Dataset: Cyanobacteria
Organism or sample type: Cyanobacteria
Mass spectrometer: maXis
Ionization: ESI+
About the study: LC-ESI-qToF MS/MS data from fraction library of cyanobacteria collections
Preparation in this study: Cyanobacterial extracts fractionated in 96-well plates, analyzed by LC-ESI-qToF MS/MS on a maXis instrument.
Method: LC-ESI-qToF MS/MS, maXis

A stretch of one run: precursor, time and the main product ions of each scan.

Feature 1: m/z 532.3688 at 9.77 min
(199.1220) 23
(210.1128) 20
(226.9515) 30
(232.1308) 23
(289.0198) 20
(317.2887) 21
(329.2417) 29
(331.1820) 20
(347.2694) 20
(364.1673) 20
(465.8261) 20
(471.8117) 21
(511.3951) 25
(521.3516) 44
(529.3998) 21
(529.8768) 50
(530.3781) 43
(530.5279) 100

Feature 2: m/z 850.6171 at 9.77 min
(182.8940) 60
(199.1583) 68
(226.9458) 100
(241.1220) 60
(262.2598) 59
(273.2242) 75
(300.2864) 71
(306.8924) 80
(313.2813) 60
(376.2177) 59
(464.3282) 59
(486.8792) 63
(539.2875) 60
(552.4792) 60
(620.5285) 72
(776.4799) 69
(847.5612) 72
(848.5558) 65

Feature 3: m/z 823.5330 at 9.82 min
(217.0825) 15
(313.2725) 14
(323.2900) 19
(349.1989) 72
(350.1999) 27
(423.2373) 36
(424.2298) 19
(497.3069) 34
(498.3116) 26
(567.2797) 100
(568.2803) 33
(569.2858) 26
(623.6213) 13
(648.5610) 13
(661.4874) 24
(666.5653) 99
(819.5409) 14
(821.4581) 18

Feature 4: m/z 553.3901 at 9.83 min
(117.9611) 12
(132.9848) 16
(152.0362) 12
(170.0992) 12
(214.1513) 14
(242.2861) 16
(257.1129) 12
(269.0269) 13
(307.0641) 14
(311.2107) 15
(418.1614) 14
(491.1584) 15
(508.5453) 16
(509.5380) 13
(528.0018) 15
(550.6274) 19
(550.9240) 12
(551.3495) 100

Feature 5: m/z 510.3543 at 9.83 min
(144.0744) 32
(165.0803) 15
(176.0716) 14
(195.0932) 15
(217.1910) 13
(221.1155) 16
(221.1421) 16
(226.9631) 15
(265.1434) 17
(374.2139) 15
(387.2384) 17
(387.2661) 15
(406.2335) 16
(499.8594) 29
(507.3225) 25
(508.3503) 26
(508.4002) 19
(508.5468) 100

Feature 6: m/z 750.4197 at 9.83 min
(126.0008) 7
(163.0714) 7
(174.0939) 6
(184.0888) 6
(324.3908) 7
(330.2455) 10
(399.3195) 6
(422.2207) 7
(693.3636) 7
(708.9918) 7
(709.3804) 100
(710.3882) 34
(711.3808) 69
(712.3880) 22
(713.3924) 11
(725.8314) 8
(746.8556) 7
(748.4773) 8

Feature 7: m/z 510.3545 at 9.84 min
(113.9747) 8
(200.8645) 7
(221.1434) 8
(306.9021) 9
(327.2059) 12
(336.2657) 8
(398.2186) 10
(417.1404) 8
(441.3282) 9
(442.8698) 11
(454.1615) 8
(499.8650) 15
(507.3268) 23
(507.8085) 12
(507.8591) 10
(508.3552) 11
(508.4009) 8
(508.5447) 100

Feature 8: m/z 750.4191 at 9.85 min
(169.1013) 7
(184.0739) 17
(226.9695) 6
(233.1756) 6
(314.2516) 7
(401.2586) 9
(499.4055) 7
(648.4102) 7
(653.3251) 10
(656.3212) 10
(693.3566) 7
(694.3463) 13
(703.0371) 7
(707.4080) 7
(709.3817) 100
(710.3807) 53
(711.3756) 71
(712.3829) 21

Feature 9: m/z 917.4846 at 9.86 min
(184.0818) 50
(226.9487) 100
(398.8344) 51
(404.9148) 46
(413.2675) 43
(437.0713) 50
(469.3304) 50
(488.8762) 42
(509.3910) 43
(517.3003) 48
(573.1509) 44
(583.2527) 63
(594.4191) 41
(677.9808) 48
(790.3835) 56
(852.6273) 44
(871.4341) 72
(873.4334) 53

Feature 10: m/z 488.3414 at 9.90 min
(166.0813) 8
(177.1079) 9
(199.0545) 7
(229.1175) 9
(319.1315) 9
(319.1563) 9
(351.6960) 10
(352.8925) 7
(373.7051) 8
(385.2076) 10
(413.2626) 7
(447.0335) 8
(476.8269) 9
(477.8455) 11
(485.3448) 12
(485.7791) 20
(486.2932) 7
(488.3346) 100

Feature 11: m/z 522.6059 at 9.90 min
(125.1352) 34
(134.1023) 37
(161.0972) 32
(184.8917) 35
(209.0728) 35
(270.3111) 31
(271.3130) 36
(272.1758) 36
(317.9081) 34
(328.2117) 41
(367.7043) 31
(441.3331) 33
(444.7976) 37
(453.3405) 44
(454.3387) 47
(485.2865) 34
(488.3286) 100
(488.8289) 32

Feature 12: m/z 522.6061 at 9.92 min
(175.0533) 60
(201.1293) 45
(271.3083) 68
(280.1464) 47
(288.2050) 57
(289.2230) 44
(320.8704) 57
(324.3255) 43
(419.2396) 77
(452.9059) 50
(453.3338) 100
(479.5077) 61
(483.4760) 47
(488.8289) 82
(493.2987) 47
(519.3702) 55
(520.3372) 59
(520.5975) 49

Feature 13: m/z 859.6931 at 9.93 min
(183.1175) 11
(184.0803) 12
(185.1322) 11
(196.1087) 12
(313.2765) 18
(314.2720) 17
(367.0062) 11
(416.1685) 12
(439.2491) 11
(441.3338) 100
(442.3304) 18
(443.3414) 14
(538.4236) 11
(577.3789) 11
(635.4711) 16
(737.4468) 11
(793.8348) 11
(797.0231) 13

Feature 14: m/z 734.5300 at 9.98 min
(156.9510) 34
(185.2242) 25
(219.0863) 26
(226.9489) 26
(253.9752) 28
(289.0603) 25
(289.1179) 25
(320.2593) 100
(330.1790) 25
(349.1634) 25
(365.0830) 25
(434.2411) 31
(437.2490) 34
(485.2379) 26
(495.3428) 25
(573.5114) 35
(665.3532) 27
(732.4447) 28

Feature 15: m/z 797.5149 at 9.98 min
(184.0713) 56
(199.0188) 100
(281.0598) 51
(329.0807) 50
(399.1673) 83
(400.1743) 68
(433.3243) 68
(483.2574) 53
(497.2671) 68
(555.2761) 97
(555.3206) 71
(556.2866) 56
(558.2950) 40
(569.2866) 51
(597.3274) 64
(655.3635) 49
(734.5124) 63
(795.5247) 50

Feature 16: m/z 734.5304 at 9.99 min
(129.0437) 47
(179.1002) 45
(181.9749) 46
(209.0687) 53
(226.9509) 57
(227.9534) 63
(245.1568) 51
(320.2556) 100
(430.9128) 66
(463.1931) 48
(480.2862) 55
(481.3012) 55
(553.4161) 49
(602.8736) 46
(694.3667) 47
(731.4523) 57
(731.4939) 62
(732.4174) 50

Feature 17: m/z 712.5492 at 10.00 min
(158.9624) 12
(226.9529) 17
(248.2333) 17
(260.2380) 74
(261.2222) 15
(261.2414) 16
(272.2579) 14
(278.2451) 32
(369.3171) 17
(514.4662) 41
(532.4697) 100
(533.4741) 37
(550.4946) 12
(551.4935) 16
(552.4870) 14
(677.5150) 12
(694.5226) 85
(695.5339) 67

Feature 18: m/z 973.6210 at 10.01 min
(142.0579) 9
(363.0933) 13
(467.3807) 8
(535.1627) 19
(547.2311) 16
(548.2390) 8
(577.1900) 9
(623.4165) 9
(659.3628) 10
(659.4025) 12
(661.3020) 8
(675.3082) 10
(731.3757) 10
(733.3831) 8
(745.3983) 10
(801.4379) 14
(955.6061) 9
(973.6074) 100

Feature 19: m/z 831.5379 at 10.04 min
(158.9645) 18
(207.0600) 22
(367.1736) 21
(498.3122) 20
(525.3782) 19
(543.2783) 20
(632.5590) 21
(650.5770) 20
(666.5641) 19
(668.5817) 100
(669.5928) 70
(671.6204) 26
(766.4626) 20
(785.4849) 49
(786.4843) 24
(787.4767) 22
(814.5065) 23
(827.5485) 21

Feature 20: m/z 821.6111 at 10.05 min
(117.0653) 43
(131.9787) 43
(195.1453) 46
(226.9494) 60
(313.2775) 72
(317.1857) 50
(323.2043) 60
(357.1671) 44
(405.0376) 48
(443.8951) 43
(469.9067) 40
(546.1954) 43
(584.4200) 45
(676.4620) 50
(693.4312) 43
(819.4854) 100
(819.5633) 86
(819.6597) 63

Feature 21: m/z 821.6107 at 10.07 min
(158.9672) 41
(166.0607) 46
(217.1084) 41
(226.9518) 89
(273.0466) 42
(274.9640) 42
(313.2768) 64
(332.1789) 42
(355.2563) 46
(410.4594) 42
(463.3381) 46
(468.2778) 42
(483.2542) 57
(527.2965) 49
(719.3934) 42
(777.5120) 47
(819.4731) 100
(819.5397) 47

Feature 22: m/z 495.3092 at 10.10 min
(157.0836) 70
(158.9803) 88
(188.0141) 100
(215.7911) 66
(219.0073) 89
(226.9594) 98
(257.1766) 66
(268.3123) 64
(289.7856) 61
(294.9412) 77
(343.1950) 97
(362.9309) 72
(414.2642) 61
(453.7767) 70
(463.2833) 91
(480.3893) 70
(493.2183) 62
(493.5497) 62

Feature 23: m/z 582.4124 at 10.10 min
(158.9675) 100
(169.1556) 59
(184.8835) 52
(211.1415) 45
(242.9276) 43
(243.1720) 54
(268.8669) 44
(285.2500) 58
(293.2278) 43
(330.2453) 47
(359.2549) 46
(372.2298) 53
(378.8984) 47
(428.6736) 43
(491.8111) 43
(491.8861) 43
(579.3928) 78
(580.6250) 44

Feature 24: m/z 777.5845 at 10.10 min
(139.0707) 53
(158.9633) 49
(184.0732) 100
(217.1967) 57
(235.2131) 44
(371.9994) 44
(385.2331) 55
(393.3068) 49
(413.2623) 49
(433.2225) 54
(476.2976) 52
(509.4043) 43
(511.2943) 51
(535.2823) 59
(638.1829) 45
(655.5040) 47
(763.4963) 84
(774.6353) 50

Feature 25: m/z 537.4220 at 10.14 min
(159.0625) 14
(177.0576) 12
(239.2299) 13
(284.2993) 12
(313.2906) 13
(331.0665) 16
(388.2842) 12
(400.8129) 13
(439.3121) 12
(468.3639) 12
(471.7878) 18
(495.3019) 100
(496.2984) 17
(504.3226) 20
(516.1414) 13
(519.7196) 12
(535.2698) 15
(535.3630) 15

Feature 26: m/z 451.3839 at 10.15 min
(128.9849) 56
(193.0329) 53
(200.1456) 81
(209.1218) 52
(221.0974) 55
(244.9199) 64
(245.0725) 60
(253.1706) 58
(282.1924) 49
(338.0193) 60
(355.2933) 55
(382.2954) 52
(391.2036) 75
(394.9363) 56
(413.2740) 100
(414.2666) 37
(448.2753) 56

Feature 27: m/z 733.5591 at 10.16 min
(107.0850) 77
(143.0868) 71
(190.9260) 54
(191.1378) 57
(237.1000) 52
(280.8834) 61
(287.1555) 52
(313.2746) 57
(337.2769) 54
(362.9206) 74
(369.1792) 77
(384.1344) 57
(503.3488) 59
(523.6016) 60
(570.4469) 60
(570.5165) 72
(664.4048) 67
(731.4647) 100

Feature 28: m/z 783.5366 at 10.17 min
(185.0403) 58
(226.9492) 57
(301.0877) 91
(373.1131) 100
(385.1845) 56
(387.1289) 35
(415.1559) 35
(429.1751) 33
(430.9189) 42
(433.3257) 39
(469.2758) 96
(470.2757) 61
(541.2976) 96
(542.3019) 41
(641.3788) 38
(653.3875) 63
(681.4158) 48
(781.5080) 71

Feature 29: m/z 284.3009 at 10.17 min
(197.1387) 72
(215.2066) 80
(217.8835) 65
(220.0363) 100
(238.8839) 76
(250.0012) 89
(265.1852) 72
(266.2819) 65
(282.2798) 78

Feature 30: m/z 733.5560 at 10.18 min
(153.0488) 9
(217.0705) 9
(226.9514) 9
(253.8741) 9
(264.9227) 9
(295.2453) 8
(298.2623) 10
(314.1348) 8
(334.2861) 8
(430.9182) 10
(481.1920) 11
(525.8247) 10
(554.5074) 9
(731.4144) 12
(731.4856) 12
(731.5862) 9
(731.9937) 9
(733.5453) 100

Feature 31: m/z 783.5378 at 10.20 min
(185.0414) 47
(301.0904) 50
(373.1129) 51
(385.1821) 43
(402.1477) 41
(433.3214) 38
(469.2732) 91
(471.2108) 50
(485.2358) 41
(497.2965) 48
(541.2982) 55
(569.3242) 56
(611.3781) 39
(639.4166) 36
(681.4095) 100
(682.4167) 71
(765.5194) 83
(766.4958) 47

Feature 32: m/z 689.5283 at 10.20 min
(226.9568) 100
(258.1700) 42
(313.2760) 41
(329.1284) 43
(346.7990) 40
(371.0861) 41
(377.2264) 53
(382.8678) 46
(419.3052) 45
(420.8818) 42
(441.3335) 45
(475.3725) 40
(481.2443) 39
(652.3735) 45
(652.7548) 45
(686.4479) 73
(687.3168) 72
(687.3910) 59

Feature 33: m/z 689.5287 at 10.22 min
(109.1047) 51
(133.9850) 73
(158.9600) 100
(193.0856) 64
(202.9629) 56
(217.0882) 56
(232.9476) 53
(235.0056) 64
(299.1844) 54
(348.1682) 65
(394.2606) 56
(440.7737) 58
(461.3191) 65
(467.3790) 67
(554.3953) 53
(645.7317) 55
(687.0911) 53
(687.4444) 55

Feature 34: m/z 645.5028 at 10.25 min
(50.9306) 95
(213.0516) 69
(250.1650) 97
(292.1076) 98
(329.1647) 74
(347.1788) 79
(390.2793) 72
(430.9347) 69
(441.8984) 76
(487.6973) 84
(496.2745) 84
(507.1204) 74
(523.2560) 71
(611.4445) 79
(619.1954) 74
(624.3964) 71
(628.6009) 71
(643.4734) 100

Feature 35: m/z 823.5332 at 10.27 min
(226.9526) 23
(327.0589) 18
(356.1527) 19
(415.1218) 18
(444.1558) 18
(457.1798) 19
(501.3932) 22
(583.3174) 53
(694.4215) 55
(707.4279) 18
(735.4296) 100
(736.4290) 45
(737.4330) 21
(805.5084) 23
(820.4896) 20
(820.5679) 25
(821.4526) 22
(821.5908) 32

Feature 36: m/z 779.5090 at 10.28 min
(155.1437) 11
(158.9547) 11
(226.9499) 13
(241.0665) 11
(271.1885) 10
(313.2921) 19
(314.2792) 11
(425.1711) 34
(454.2497) 12
(469.2758) 10
(541.3051) 14
(583.3773) 18
(653.3829) 100
(654.3895) 17
(681.4189) 29
(765.5273) 13
(777.5113) 11
(777.5736) 14

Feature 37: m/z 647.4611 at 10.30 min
(95.1034) 10
(164.1528) 10
(209.0927) 11
(226.9521) 29
(231.1340) 12
(231.1734) 10
(291.1193) 11
(313.2668) 18
(314.8506) 12
(335.1792) 59
(336.1827) 41
(369.2741) 10
(391.2071) 65
(449.2913) 10
(580.3616) 11
(621.4492) 11
(645.3782) 12
(645.4858) 100

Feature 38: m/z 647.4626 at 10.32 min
(109.0984) 8
(226.9513) 10
(306.8929) 11
(313.2718) 16
(319.1710) 8
(335.1838) 100
(336.1858) 30
(391.2091) 65
(392.2117) 26
(442.8714) 15
(570.4472) 8
(582.4120) 11
(592.4601) 8
(599.2418) 8
(620.3993) 9
(645.3788) 14
(645.4930) 25
(645.5621) 8

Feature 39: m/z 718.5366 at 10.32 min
(145.1009) 51
(208.9694) 47
(299.0810) 58
(304.2656) 61
(329.0744) 54
(388.8572) 48
(392.2791) 48
(409.1023) 49
(441.1304) 53
(444.8528) 50
(552.4680) 52
(557.4782) 72
(624.1277) 52
(650.4587) 51
(688.4897) 52
(700.5229) 100
(704.5096) 55
(716.4434) 53

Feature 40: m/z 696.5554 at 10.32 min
(96.0843) 13
(147.1048) 11
(159.1144) 17
(203.1783) 10
(226.9509) 14
(243.2174) 22
(256.2658) 16
(260.2380) 100
(261.2493) 10
(278.2473) 22
(311.3007) 10
(313.2818) 17
(516.4766) 90
(518.4816) 11
(534.4898) 21
(661.9041) 10
(678.5343) 57
(679.5416) 22

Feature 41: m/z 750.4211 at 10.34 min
(709.3820) 100
(710.3851) 49
(711.3821) 46
(712.3837) 25
(713.3887) 5
(748.5293) 4
(750.4109) 4

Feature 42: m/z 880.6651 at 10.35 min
(173.1552) 53
(226.9520) 100
(227.9509) 48
(244.9361) 49
(259.0892) 52
(262.2446) 52
(278.8464) 49
(351.1572) 63
(437.2008) 49
(558.7582) 56
(578.8596) 59
(633.4515) 49
(635.4595) 56
(783.3415) 67
(808.5502) 54
(809.5537) 68
(861.4759) 51
(862.4897) 59

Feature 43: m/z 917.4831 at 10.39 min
(158.9617) 57
(226.9510) 89
(286.9789) 28
(401.0450) 37
(455.1008) 32
(583.2540) 100
(584.2639) 28
(651.4088) 29
(655.2637) 28
(711.3305) 33
(739.3281) 36
(742.3084) 30
(751.3298) 80
(752.3311) 62
(791.3633) 38
(899.4695) 42
(900.4669) 39
(913.5843) 33

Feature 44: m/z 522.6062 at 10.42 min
(184.8893) 90
(210.1102) 54
(226.9448) 54
(250.8295) 56
(307.0950) 57
(307.2276) 56
(320.8565) 72
(407.3047) 54
(407.7869) 58
(434.2128) 100
(469.1919) 57
(477.3533) 56
(503.3096) 92
(518.3187) 72
(519.3286) 81
(520.3188) 56
(520.3579) 92
(520.5825) 78

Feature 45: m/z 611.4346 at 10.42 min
(107.0830) 73
(137.0874) 77
(200.9527) 82
(203.0705) 77
(226.9527) 88
(231.1829) 73
(252.8730) 70
(272.2029) 75
(336.9262) 83
(342.9293) 82
(475.9238) 87
(531.3082) 78
(582.4119) 100
(592.5422) 73
(607.9795) 72
(608.4341) 92
(609.0891) 85
(609.4412) 90

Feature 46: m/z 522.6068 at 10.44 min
(142.9369) 51
(197.1582) 63
(206.8743) 53
(209.1103) 65
(252.8793) 49
(265.0684) 51
(270.3184) 58
(285.1993) 55
(315.1479) 51
(316.1556) 50
(320.8597) 100
(329.9702) 54
(388.8636) 49
(389.8387) 50
(486.2782) 80
(503.3153) 54
(504.3226) 51
(519.8136) 51

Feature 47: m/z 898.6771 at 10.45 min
(146.9816) 9
(158.9615) 13
(255.9395) 9
(397.2336) 12
(502.3332) 100
(503.3355) 36
(504.3391) 11
(633.4421) 11
(684.4542) 14
(685.4625) 10
(710.4978) 15
(726.5125) 12
(756.5137) 13
(861.4837) 14
(862.4899) 13
(877.4741) 9
(880.6344) 13
(881.6577) 11

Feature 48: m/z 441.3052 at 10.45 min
(158.9614) 55
(181.0899) 71
(239.9384) 100
(283.1159) 80
(306.8927) 93
(314.2722) 63
(371.1648) 77
(371.2125) 70
(423.3290) 64
(437.2038) 63
(438.2439) 96
(438.2823) 79
(439.2742) 48
(439.3465) 75

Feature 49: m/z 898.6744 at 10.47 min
(259.0859) 7
(314.1843) 7
(484.3538) 6
(502.3344) 100
(503.3383) 26
(504.3467) 7
(578.4946) 7
(583.2502) 7
(635.4907) 8
(636.4628) 7
(651.4567) 7
(656.4404) 8
(684.4653) 8
(726.5104) 10
(765.4992) 9
(861.4890) 18
(882.6438) 7
(896.6273) 8

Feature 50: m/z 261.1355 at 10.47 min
(188.9868) 42
(240.8753) 38
(259.1161) 100
(259.2821) 79

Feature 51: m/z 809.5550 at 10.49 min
(184.0708) 26
(185.0399) 27
(226.9540) 29
(315.1002) 27
(373.1106) 37
(385.1878) 34
(429.1805) 23
(441.2914) 21
(497.3094) 31
(569.3333) 31
(570.3306) 22
(590.3254) 22
(721.4489) 100
(722.4540) 50
(789.5172) 27
(791.5208) 56
(807.4443) 23
(807.5253) 36

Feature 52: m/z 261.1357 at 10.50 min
(83.0636) 8
(120.9847) 9
(134.0933) 7
(174.8903) 6
(180.9523) 9
(188.0659) 7
(221.9595) 7
(235.8881) 8
(255.9492) 7
(259.1045) 7
(259.1432) 7
(261.1325) 100

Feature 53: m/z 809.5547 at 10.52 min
(226.9491) 69
(242.9332) 54
(317.2132) 61
(371.1687) 57
(423.2716) 69
(497.3033) 100
(569.3214) 66
(583.3445) 62
(674.4317) 56
(681.4229) 50
(682.3982) 63
(695.3802) 74
(721.4526) 56
(722.4464) 76
(791.5128) 50
(793.5317) 50
(805.5151) 74
(806.5040) 62

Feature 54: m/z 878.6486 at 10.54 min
(135.0789) 43
(169.1629) 60
(226.9496) 82
(242.0500) 46
(265.9566) 63
(280.1196) 57
(348.2590) 55
(354.2807) 44
(466.5495) 49
(502.8838) 46
(663.4706) 61
(680.6173) 72
(714.6080) 44
(717.5726) 44
(736.5496) 45
(809.5559) 83
(836.4421) 47
(861.5633) 100

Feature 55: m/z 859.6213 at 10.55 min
(265.2502) 4
(280.2607) 5
(282.2814) 5
(300.2854) 4
(441.2956) 100
(442.3016) 35
(443.3024) 5
(554.4757) 16
(555.4834) 5
(572.4884) 5
(678.6057) 5
(679.6049) 4
(694.5936) 8
(695.6034) 9
(696.6041) 5
(697.6207) 5
(698.6252) 6
(789.4599) 5

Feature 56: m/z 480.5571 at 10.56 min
(158.9671) 8
(184.8884) 6
(268.3052) 7
(349.8819) 8
(357.0807) 7
(394.1451) 8
(439.3046) 7
(441.2941) 100
(442.3013) 25
(465.3793) 7
(472.8107) 7
(477.0048) 7
(478.2357) 6
(478.2779) 12
(478.3904) 6
(478.9062) 7

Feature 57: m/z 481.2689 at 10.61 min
(151.1492) 6
(161.1406) 6
(226.2502) 7
(226.9499) 7
(283.1734) 8
(288.0978) 6
(298.1701) 6
(308.2546) 7
(315.1530) 7
(384.2054) 7
(441.0752) 8
(441.1073) 7
(441.2988) 100
(442.3011) 27
(442.3597) 8
(442.4054) 6
(443.2967) 11
(478.3200) 6

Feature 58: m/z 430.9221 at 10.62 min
(133.0862) 8
(158.9606) 9
(224.9384) 6
(226.9530) 100
(227.9561) 8
(263.1516) 7
(295.9719) 7
(305.0872) 6
(311.2959) 5
(349.2397) 7
(362.9314) 6
(394.3568) 7
(401.2518) 6
(415.2560) 9
(428.2755) 7
(429.1986) 7
(429.2294) 10
(429.3127) 21

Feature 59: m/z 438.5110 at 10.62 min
(184.8868) 42
(233.9854) 43
(270.3187) 63
(286.9308) 46
(310.8500) 48
(315.1033) 43
(357.1467) 45
(371.1552) 100
(373.1570) 48
(428.7740) 46
(435.1773) 45
(436.2865) 51
(436.3531) 57
(436.4986) 58

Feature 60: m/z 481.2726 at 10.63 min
(135.1167) 6
(151.0933) 6
(188.1103) 7
(258.0464) 6
(316.1570) 6
(427.1641) 6
(441.3010) 100
(442.1971) 6
(442.3021) 38
(443.3154) 15
(445.2785) 6
(459.2966) 6
(464.5022) 7
(478.4952) 5
(479.0178) 5
(479.2488) 6
(479.2879) 7
(481.2667) 69

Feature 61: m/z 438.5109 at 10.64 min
(142.9445) 58
(160.9640) 43
(205.0527) 43
(301.1056) 52
(306.0887) 49
(315.1523) 100
(316.1601) 43
(351.2245) 50
(371.1619) 92
(373.1526) 43
(380.9436) 46
(383.6871) 50
(384.1628) 45
(408.3951) 53
(412.2371) 49
(427.7026) 53
(436.2212) 45
(436.7143) 52

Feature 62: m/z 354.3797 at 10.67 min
(119.0009) 49
(148.9452) 54
(158.9625) 56
(226.9529) 43
(247.1679) 54
(251.1198) 68
(284.2933) 100
(286.2961) 57
(286.9872) 54
(289.1829) 61
(295.2797) 51
(295.8990) 57
(352.2615) 56
(352.3512) 49

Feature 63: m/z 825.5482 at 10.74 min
(226.9527) 28
(255.0454) 37
(315.0672) 35
(329.0856) 22
(377.2650) 22
(387.0893) 62
(399.1659) 65
(461.3590) 50
(471.1790) 25
(511.2899) 100
(512.2940) 40
(527.2804) 35
(551.2893) 28
(583.3120) 60
(597.3100) 26
(649.4989) 26
(683.3954) 21
(807.5287) 24

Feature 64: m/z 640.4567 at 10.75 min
(155.1031) 31
(212.1349) 33
(229.1483) 52
(283.2572) 38
(284.2875) 31
(301.7169) 43
(313.2751) 100
(357.1799) 31
(369.1511) 31
(388.1807) 33
(404.3026) 31
(467.3717) 36
(507.1414) 36
(569.3143) 40
(609.8765) 33
(637.4200) 48
(637.9598) 39
(638.8060) 34

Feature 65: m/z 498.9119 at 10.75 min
(175.0192) 8
(184.8860) 9
(226.9003) 9
(226.9521) 100
(227.9508) 8
(227.9899) 9
(228.9495) 8
(294.9391) 15
(320.8604) 16
(375.2005) 10
(454.3570) 9
(455.3078) 22
(457.3073) 13
(495.5693) 17
(495.8542) 9
(496.5835) 18
(497.2601) 9
(497.3358) 12

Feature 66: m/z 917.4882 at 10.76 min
(146.1218) 29
(176.0215) 27
(226.9565) 61
(295.0378) 36
(421.1429) 47
(494.5673) 36
(522.1983) 32
(533.2814) 39
(577.2564) 40
(592.2661) 33
(605.2969) 31
(711.3002) 86
(847.5162) 100
(848.5229) 43
(849.6436) 29
(913.7083) 28
(915.4966) 56
(915.6883) 37

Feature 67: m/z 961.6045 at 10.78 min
(226.9575) 65
(362.9199) 98
(441.3004) 56
(455.3183) 65
(474.2068) 58
(519.4711) 56
(551.4241) 54
(590.8147) 56
(645.2368) 55
(659.3576) 100
(706.3621) 75
(733.4332) 56
(760.8887) 67
(764.3513) 54
(799.5353) 93
(829.4543) 57
(927.6730) 58
(958.7056) 83

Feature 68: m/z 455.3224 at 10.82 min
(148.9378) 54
(158.9712) 44
(173.1548) 38
(191.0306) 43
(306.8963) 40
(320.8640) 82
(329.1682) 63
(330.1764) 44
(333.0795) 56
(385.1860) 62
(388.8524) 41
(407.1441) 44
(413.3116) 55
(452.2936) 52
(453.2209) 44
(453.3027) 46
(453.3099) 100
(453.7872) 61

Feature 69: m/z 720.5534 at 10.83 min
(160.9753) 29
(175.0350) 31
(184.8920) 32
(214.0782) 31
(226.9512) 100
(242.9182) 29
(304.2687) 28
(305.1659) 29
(370.3006) 35
(430.9074) 41
(439.4875) 29
(455.2602) 29
(536.7906) 28
(545.3551) 32
(640.2103) 29
(640.4470) 34
(650.3811) 32
(718.8176) 64

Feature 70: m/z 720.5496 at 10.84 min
(226.9531) 49
(294.9336) 30
(303.1140) 24
(305.2140) 30
(359.6729) 24
(430.9131) 33
(447.8999) 50
(509.3896) 26
(517.8829) 26
(640.4577) 24
(657.1289) 24
(664.0960) 30
(703.7265) 28
(716.6061) 24
(717.4282) 26
(717.5287) 24
(718.5074) 29
(718.8186) 100

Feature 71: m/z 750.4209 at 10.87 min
(95.0860) 12
(158.9597) 10
(189.1179) 9
(209.1332) 10
(211.0544) 10
(226.9469) 15
(479.2985) 13
(503.3885) 10
(683.5366) 11
(696.3654) 9
(709.3774) 100
(710.3813) 63
(711.3810) 74
(712.3788) 39
(713.2094) 11
(713.9484) 11
(746.8262) 12
(748.4374) 10

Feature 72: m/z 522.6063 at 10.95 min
(157.0984) 13
(184.8880) 21
(240.2764) 15
(270.3094) 27
(296.0735) 17
(298.3552) 14
(312.2751) 18
(320.8611) 21
(385.1455) 14
(388.8573) 19
(388.9435) 13
(454.8527) 16
(455.3159) 100
(456.3056) 32
(474.1888) 17
(484.3186) 13
(508.4836) 17
(519.4362) 14

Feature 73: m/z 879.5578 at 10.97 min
(259.0831) 15
(341.2077) 23
(373.1176) 27
(385.1793) 24
(457.2059) 14
(458.2035) 19
(497.3060) 29
(537.3019) 32
(555.3144) 30
(556.3207) 18
(763.5412) 14
(794.5378) 22
(811.5538) 100
(812.5627) 73
(813.5613) 22
(833.5361) 65
(834.5398) 48
(835.5466) 31

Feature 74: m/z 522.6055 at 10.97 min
(184.8873) 64
(270.3157) 47
(311.3191) 41
(317.9046) 52
(320.8620) 78
(389.8703) 51
(399.3189) 50
(437.2538) 67
(442.8190) 42
(445.8480) 55
(455.3153) 100
(456.8327) 48
(462.3281) 60
(514.9937) 47
(519.3644) 48
(520.3649) 42
(520.4595) 94
(520.5803) 85
